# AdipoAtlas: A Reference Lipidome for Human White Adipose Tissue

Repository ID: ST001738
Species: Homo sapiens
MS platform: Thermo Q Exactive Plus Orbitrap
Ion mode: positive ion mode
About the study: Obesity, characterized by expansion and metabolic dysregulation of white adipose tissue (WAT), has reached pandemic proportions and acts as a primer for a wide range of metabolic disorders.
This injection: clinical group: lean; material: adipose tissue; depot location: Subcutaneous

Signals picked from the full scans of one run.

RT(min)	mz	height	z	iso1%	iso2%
0.80	573.416	5.6e5	-	-	-
0.80	409.342	5.3e5	-	-	-
0.81	626.484	1.6e6	1	39	-
0.81	598.489	1.2e6	-	-	-
0.81	642.515	1.1e6	-	-	-
0.81	682.474	9.9e5	-	-	-
0.81	714.573	9.6e5	-	-	-
0.81	652.500	9.5e5	-	-	-
0.81	758.599	8.2e5	-	-	-
0.81	355.213	7.4e5	-	-	-
0.81	700.572	7.3e5	-	-	-
0.81	328.197	6.2e5	-	-	-
0.81	351.578	6.0e5	-	-	-
0.81	284.237	5.6e5	-	-	-
0.81	642.585	5.2e5	-	-	-
0.82	212.165	9.1e5	-	-	-
0.82	196.154	8.4e5	-	-	-
0.82	256.851	6.2e5	-	-	-
0.82	559.401	6.1e5	-	-	-
0.82	257.222	5.5e5	-	-	-
0.82	786.630	5.0e5	-	-	-
0.82	189.081	4.3e5	-	-	-
0.82	672.505	3.9e5	-	-	-
0.82	249.065	2.5e6	-	-	-
0.82	626.499	2.1e6	-	-	-
0.82	357.231	1.4e6	-	-	-
0.82	612.505	9.7e5	-	-	-
0.82	542.390	9.5e5	-	-	-
0.82	696.526	7.3e5	-	-	-
0.82	581.414	7.1e5	-	-	-
0.82	517.390	5.6e5	-	-	-
0.82	381.311	4.1e5	-	-	-
0.83	584.474	2.3e6	-	-	-
0.83	485.388	1.4e6	-	-	-
0.83	195.127	1.3e6	-	-	-
0.83	204.113	1.1e6	-	-	-
0.83	372.322	9.0e5	-	-	-
0.83	183.102	8.7e5	-	-	-
0.83	382.205	8.1e5	-	-	-
0.83	370.307	8.0e5	-	-	-
0.83	412.218	6.6e5	-	-	-
0.83	316.239	6.5e5	-	-	-
0.83	824.576	4.3e5	-	-	-
0.84	243.183	2.4e6	-	-	-
0.84	380.209	1.6e6	-	-	-
0.84	342.212	1.5e6	-	-	-
0.84	576.411	1.2e6	-	-	-
0.84	640.536	9.4e5	-	-	-
0.84	617.443	7.3e5	-	-	-
0.84	754.531	5.0e5	-	-	-
0.84	215.089	4.1e5	-	-	-
0.85	670.510	1.4e6	1	44	-
0.85	695.407	8.1e5	-	-	-
0.85	686.541	8.0e5	-	-	-
0.85	189.053	6.5e5	-	-	-
0.85	504.441	5.9e5	-	-	-
0.85	539.403	5.9e5	-	-	-
0.86	233.079	2.5e6	-	-	-
0.86	253.165	1.9e6	-	-	-
0.86	400.254	1.8e6	-	-	-
0.86	699.472	1.4e6	-	-	-
0.86	585.477	7.4e5	-	-	-
0.86	424.255	5.1e5	-	-	-
0.86	581.915	4.3e5	-	-	-
0.87	153.114	2.2e6	-	-	-
0.87	165.114	1.5e6	-	-	-
0.87	643.482	1.5e6	-	-	-
0.87	192.125	1.2e6	-	-	-
0.87	235.118	9.9e5	-	-	-
0.87	190.108	8.3e5	-	-	-
0.87	342.254	7.2e5	-	-	-
0.87	402.278	6.7e5	-	-	-
0.88	694.405	2.5e6	-	-	-
0.88	386.239	1.9e6	1	22	28
0.88	206.139	1.9e6	-	-	-
0.88	770.526	1.8e6	-	-	-
0.88	714.536	1.7e6	1	42	-
0.88	207.149	1.4e6	-	-	-
0.88	684.562	1.1e6	-	-	-
0.88	620.437	1.0e6	-	-	-
0.88	345.152	9.8e5	-	-	-
0.88	243.685	9.2e5	-	-	-
0.88	802.625	8.0e5	-	-	-
0.88	798.557	7.0e5	1	46	-
0.88	395.220	6.7e5	-	-	-
0.88	270.218	6.5e5	-	-	-
0.88	330.228	5.1e5	-	-	-
0.88	417.307	5.0e5	-	-	-
0.88	703.424	4.9e5	-	-	-
0.88	331.259	4.8e5	-	-	-
0.88	189.102	3.7e5	-	-	-
0.88	239.164	3.2e5	-	-	-
0.89	628.500	1.8e6	1	37	-
0.89	316.321	1.7e6	-	-	-
0.89	456.244	1.0e6	-	-	-
0.89	656.531	9.6e5	1	47	-
0.89	740.552	8.9e5	-	-	-
0.89	295.191	7.2e5	-	-	-
0.89	241.184	6.8e5	-	-	-
0.89	301.126	6.7e5	-	-	-
